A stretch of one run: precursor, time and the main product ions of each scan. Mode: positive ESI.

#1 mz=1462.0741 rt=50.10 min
#m/z (Th)  relative abundance
706.5839  793
707.5778  678
720.5828  119
721.5908  115
756.6094  787
757.6091  999
770.6445  110
771.6157  113
890.7606  49
939.5361  50
940.6560  51
1403.9442  77

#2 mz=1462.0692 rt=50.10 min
#m/z (Th)  relative abundance
706.5352  839
720.5361  114
756.5535  999
770.5631  148
889.6451  48
939.5879  65
1403.0336  53

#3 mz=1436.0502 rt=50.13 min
#m/z (Th)  relative abundance
706.5411  999
720.5952  127
729.8412  55
730.5385  989
744.5707  154
889.6895  65
913.6116  61
1376.9657  69

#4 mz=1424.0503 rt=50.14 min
#m/z (Th)  relative abundance
706.5711  846
717.7678  58
718.5670  999
720.6404  144
721.5418  53
732.6247  101
889.6121  86
901.7314  64
1070.6404  101
1071.5189  67
1365.1223  67

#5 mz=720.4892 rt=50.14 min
#m/z (Th)  relative abundance
184.0042  341
197.9965  90
336.2191  999
385.2450  488
661.4384  118
702.4596  164

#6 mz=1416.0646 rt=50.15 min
#m/z (Th)  relative abundance
124.9991  46
184.0722  999
185.0757  215
186.0764  114

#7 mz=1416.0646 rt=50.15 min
#m/z (Th)  relative abundance
706.5613  241
707.5903  752
708.5942  999
709.5884  711
710.6489  276
721.6718  91
722.5569  132
723.6699  115
891.7295  44
892.6666  69
1357.0835  63

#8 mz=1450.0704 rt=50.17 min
#m/z (Th)  relative abundance
706.5640  811
720.5932  149
744.6030  999
758.6069  145
889.6613  57
927.7300  41
1391.1074  58

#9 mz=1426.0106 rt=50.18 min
#m/z (Th)  relative abundance
706.5958  409
707.5321  315
708.5551  157
718.5669  197
719.5358  391
720.5404  999
721.6343  82
722.7278  59
733.5701  41
734.5815  59
889.7535  57
890.6350  72
902.7539  48
1367.0020  48

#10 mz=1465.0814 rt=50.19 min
#m/z (Th)  relative abundance
706.6116  438
707.5852  833
708.5660  945
709.5679  180
721.5872  121
722.6606  73
756.6750  300
757.5685  826
758.6040  999
759.5338  590
770.5781  45
771.6335  133
772.6475  185
773.5919  48
942.7327  48
1282.1305  40
1406.0349  178

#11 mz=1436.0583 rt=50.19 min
#m/z (Th)  relative abundance
706.5486  581
707.5719  851
708.5988  492
720.6680  82
721.6176  118
722.5294  141
730.5717  546
731.5509  999
732.6068  730
744.6580  110
745.6230  176
746.6747  83
889.7234  75
914.9625  40
915.7388  86
1378.9777  161

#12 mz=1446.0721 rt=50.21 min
#m/z (Th)  relative abundance
706.6004  545
720.6122  76
740.5679  999
754.6537  110
889.7092  75
1387.0938  59

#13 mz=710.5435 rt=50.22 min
#m/z (Th)  relative abundance
184.0721  999
185.0756  467
186.0763  519
187.0798  129

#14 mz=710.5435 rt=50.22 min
#m/z (Th)  relative abundance
184.0301  999
184.9899  506
186.0078  573
186.9852  178
188.0409  44

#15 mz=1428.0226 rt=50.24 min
#m/z (Th)  relative abundance
706.6730  751
707.8903  177
708.6703  136
719.6345  60
720.6510  336
721.5822  230
722.5193  999
725.6235  46
735.5026  58
736.5514  96
846.6954  78
889.7834  58
1075.3214  75
1076.7124  92
1167.6532  106
1368.9113  110

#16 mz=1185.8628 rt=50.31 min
#m/z (Th)  relative abundance
480.3492  999
494.4370  102
706.5498  858
707.4532  52
708.7142  44
720.6895  211
1126.8799  62

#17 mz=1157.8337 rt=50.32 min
#m/z (Th)  relative abundance
452.2628  779
453.0610  47
466.3541  53
706.5312  999
707.5562  51
720.5875  125
1098.8348  42

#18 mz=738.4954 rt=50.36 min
#m/z (Th)  relative abundance
184.0424  290
558.6500  143
597.5287  999

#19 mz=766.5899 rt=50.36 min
#m/z (Th)  relative abundance
183.9931  471
185.0195  73
597.4749  999
623.4631  48
624.5649  79
625.4995  898
707.4934  166
708.5176  527
748.6405  190

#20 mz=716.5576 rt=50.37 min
#m/z (Th)  relative abundance
184.0217  999
323.1885  65
558.5441  62
575.6204  163
619.4962  42
657.7782  76
660.4277  43

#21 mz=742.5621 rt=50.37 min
#m/z (Th)  relative abundance
183.9870  999
185.0199  296
186.0563  101
601.5662  130
683.5945  90
699.4523  444
742.5671  139

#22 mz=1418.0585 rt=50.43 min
#m/z (Th)  relative abundance
111.9699  40
180.0758  46
184.0717  999
185.0756  287
186.0761  231
227.0079  47
273.7010  41
335.7498  43
733.0811  42
1093.8290  52
1402.9233  51

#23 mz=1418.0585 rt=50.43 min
#m/z (Th)  relative abundance
706.6973  194
707.6877  286
708.5588  553
709.6049  999
710.6624  715
711.6309  429
712.6989  182
720.6898  46
722.5243  42
723.7108  131
724.7627  88
725.7123  76
893.8376  79
1359.0326  125

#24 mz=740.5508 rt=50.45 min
#m/z (Th)  relative abundance
183.9800  999
597.5714  51
598.5444  107
599.5152  722

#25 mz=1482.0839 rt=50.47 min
#m/z (Th)  relative abundance
706.4939  999
707.2164  60
720.4898  105
776.6130  658
777.6534  103
790.6584  75
791.7043  56
889.6769  42
959.6970  57

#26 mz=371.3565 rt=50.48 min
#m/z (Th)  relative abundance
135.0453  211
136.0251  220
147.1118  230
148.0764  275
161.0821  185
162.1302  353
163.1024  186
190.1453  218
204.1299  274
231.2390  183
234.2117  332
235.2791  295
244.1823  467
245.1410  462
258.1804  359
259.1546  455
260.2674  280
261.2510  294
274.3050  195
288.2668  260
289.2079  414
353.2902  999

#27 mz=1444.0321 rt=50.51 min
#m/z (Th)  relative abundance
706.6224  637
708.7065  97
722.5838  100
737.3352  124
738.5414  999
741.6782  124
751.7656  162
753.0094  45
1090.7289  681
1269.9159  81
1299.0337  53
1385.3076  173

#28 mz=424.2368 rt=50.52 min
#m/z (Th)  relative abundance
184.1661  287
274.1221  74
309.0984  65
342.3322  141
346.3768  141
351.3836  78
365.9725  80
379.4568  143
406.3460  999

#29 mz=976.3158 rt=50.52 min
#m/z (Th)  relative abundance
443.6680  172
478.5199  276
496.3488  105
536.3674  241
581.2980  313
586.7505  165
647.4862  239
701.5353  597
706.7495  374
707.4467  999
719.6587  140
793.1337  80
821.6293  86
843.9883  183
855.8097  337
917.2795  655
957.8569  53
958.9045  410

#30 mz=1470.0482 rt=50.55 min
#m/z (Th)  relative abundance
478.3449  61
706.5721  739
707.3777  46
720.6250  107
756.6924  49
764.6801  999
766.6194  50
778.6320  78
888.2747  48
890.4489  52
947.6757  242
1329.1744  63
1411.3365  61

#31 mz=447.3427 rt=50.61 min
#m/z (Th)  relative abundance
85.1107  187
99.1125  172
141.1027  687
148.9763  61
289.0924  999
307.1739  337
429.4513  117
431.2577  44

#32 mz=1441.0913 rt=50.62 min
#m/z (Th)  relative abundance
706.5835  718
707.5480  931
708.6644  42
709.5419  68
720.5815  120
721.5844  132
734.5060  896
735.5536  999
736.5070  42
748.5481  62
749.6543  127
889.6696  88
890.7300  84
917.6705  53
918.7048  49
959.2460  55
960.1257  49
1070.7427  47
1087.6810  113
1088.4171  58
1381.9561  85

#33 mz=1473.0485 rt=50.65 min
#m/z (Th)  relative abundance
705.4433  76
706.4802  476
707.6443  916
708.6686  709
709.5532  120
721.5432  81
722.3637  68
738.6085  78
749.3860  187
764.6090  205
765.6544  768
766.7025  547
767.5504  999
780.8093  125
784.0017  85
792.3564  81
889.5999  105
890.8807  184
891.5564  65
1120.3694  230
1399.0885  184
1414.2100  108

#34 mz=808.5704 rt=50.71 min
#m/z (Th)  relative abundance
184.0067  999
184.9665  208
186.0147  67
482.3334  441
550.4218  68
568.3218  46
623.5409  81
667.5873  59
707.6248  54
748.5239  49
749.4866  45
790.5940  239

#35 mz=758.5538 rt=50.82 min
#m/z (Th)  relative abundance
184.0398  999
185.0318  212
186.0353  92
398.2679  173

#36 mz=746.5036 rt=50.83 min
#m/z (Th)  relative abundance
184.0267  65
362.2105  999
385.2566  352
386.1946  45
728.5001  162

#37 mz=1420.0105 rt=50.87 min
#m/z (Th)  relative abundance
706.5648  672
707.6273  45
711.6149  69
714.6613  999
715.5934  82
716.7350  72
717.6700  69
720.6538  147
728.5608  84
889.7164  107
1068.7869  76
1361.0720  73

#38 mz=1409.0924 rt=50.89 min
#m/z (Th)  relative abundance
703.5925  714
705.9784  40
706.5952  822
720.6010  92
889.6169  999

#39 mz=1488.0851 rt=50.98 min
#m/z (Th)  relative abundance
706.5554  831
720.6413  116
782.5953  999
796.6281  136
889.6018  45
965.6986  68
1429.0721  67

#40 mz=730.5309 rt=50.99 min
#m/z (Th)  relative abundance
184.0068  999
547.4706  98
670.4951  110
671.4927  644

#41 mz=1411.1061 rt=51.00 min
#m/z (Th)  relative abundance
627.3267  113
685.5281  190
703.6896  219
704.6426  508
705.7756  591
706.6556  337
707.6135  282
710.3198  120
719.7180  42
721.6078  187
872.6840  89
889.6624  249
890.6716  999
891.6686  539
1227.8439  41

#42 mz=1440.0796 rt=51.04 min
#m/z (Th)  relative abundance
706.5952  713
707.5753  849
708.5486  481
720.5872  101
721.5504  141
722.5752  63
732.5927  591
733.5736  999
734.5625  759
746.5891  85
747.5679  158
748.5546  94
890.6545  62
916.7642  53
917.6777  65
1381.0872  117

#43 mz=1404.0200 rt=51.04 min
#m/z (Th)  relative abundance
672.4380  48
698.6792  165
706.5743  305
707.6110  999
708.5991  455
740.6807  45
782.6954  115
838.6906  47
1050.8693  66
1264.9684  47
1385.8649  65

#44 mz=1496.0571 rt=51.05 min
#m/z (Th)  relative abundance
690.5355  75
706.6869  447
707.7642  136
720.5591  105
721.6838  47
732.5931  138
764.5710  145
788.5284  104
789.7001  188
790.6354  999
803.5017  44
804.7324  103
889.6670  47
1130.6151  47
1437.1121  53
1439.0919  50

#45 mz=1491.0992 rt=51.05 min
#m/z (Th)  relative abundance
706.5439  417
707.5313  826
708.5347  768
709.5345  290
720.5654  66
721.6367  167
722.6010  112
782.5373  340
783.5764  919
784.5684  999
785.5637  548
796.6549  88
797.6475  86
798.5668  164
799.5734  72
891.6576  50
966.6648  64
967.7017  112
968.7046  50
1432.0551  146

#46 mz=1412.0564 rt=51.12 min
#m/z (Th)  relative abundance
706.5709  970
707.5420  999
720.6528  139
721.5229  124
889.7152  40
890.6757  65
1354.0155  52

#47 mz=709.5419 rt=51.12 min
#m/z (Th)  relative abundance
184.0721  999
185.0757  355
186.0763  312
187.0798  46

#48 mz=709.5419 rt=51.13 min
#m/z (Th)  relative abundance
184.0000  999
184.9938  506
186.0063  388
186.9937  52

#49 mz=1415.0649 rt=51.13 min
#m/z (Th)  relative abundance
706.5544  474
707.5607  920
708.5402  999
709.5605  415
720.5945  53
721.6420  80
722.5364  136
723.6063  57
890.6287  54
891.6560  48
892.6719  52
1356.0214  59

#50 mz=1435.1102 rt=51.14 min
#m/z (Th)  relative abundance
703.5911  339
706.5934  769
720.6281  107
728.8717  66
729.6042  747
732.6028  383
889.6228  999
915.6007  599

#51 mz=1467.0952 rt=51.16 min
#m/z (Th)  relative abundance
732.5806  421
733.5796  993
734.5681  999
735.5601  428
746.5470  71
747.6018  146
748.5812  164
749.6294  55
916.6520  59
917.6779  63
1408.1031  78

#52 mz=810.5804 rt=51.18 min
#m/z (Th)  relative abundance
124.9991  41
184.0721  999
185.0756  257
186.0763  166

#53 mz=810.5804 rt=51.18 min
#m/z (Th)  relative abundance
183.9794  999
184.9835  293
185.9761  185
792.6731  40

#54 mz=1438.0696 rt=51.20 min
#m/z (Th)  relative abundance
706.5568  918
720.5856  136
732.5538  999
746.6036  112
889.7313  63
915.7407  42
1378.9535  55

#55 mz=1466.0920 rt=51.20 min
#m/z (Th)  relative abundance
732.5662  550
733.5773  999
734.5829  580
746.5449  93
747.5868  126
748.6634  109
916.6086  47
917.6121  46
1407.0314  67

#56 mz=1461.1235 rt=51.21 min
#m/z (Th)  relative abundance
729.5797  603
732.5583  924
746.5474  75
915.5864  999

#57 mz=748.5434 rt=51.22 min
#m/z (Th)  relative abundance
184.0018  999
565.5270  62
689.5031  267
730.5598  362

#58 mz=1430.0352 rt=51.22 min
#m/z (Th)  relative abundance
606.4988  186
622.4924  45
624.2646  323
698.5206  144
703.7889  60
806.7190  999
822.6201  48
875.5612  140
915.5004  215
1146.0007  104
1370.9993  372
1384.1235  193
1411.2297  160
1412.2255  316

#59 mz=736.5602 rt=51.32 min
#m/z (Th)  relative abundance
184.0721  999
185.0756  428
186.0764  440
187.0798  111

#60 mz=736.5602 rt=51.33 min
#m/z (Th)  relative abundance
184.0168  999
184.9975  544
186.0150  487
186.9788  140

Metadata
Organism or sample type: Mus musculus
Strain: C57BL/6J
Material: lung
Method: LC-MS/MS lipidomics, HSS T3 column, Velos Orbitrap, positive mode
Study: Lipidomics reveals dramatic lipid compositional changes in the maturing postnatal lung
Accession: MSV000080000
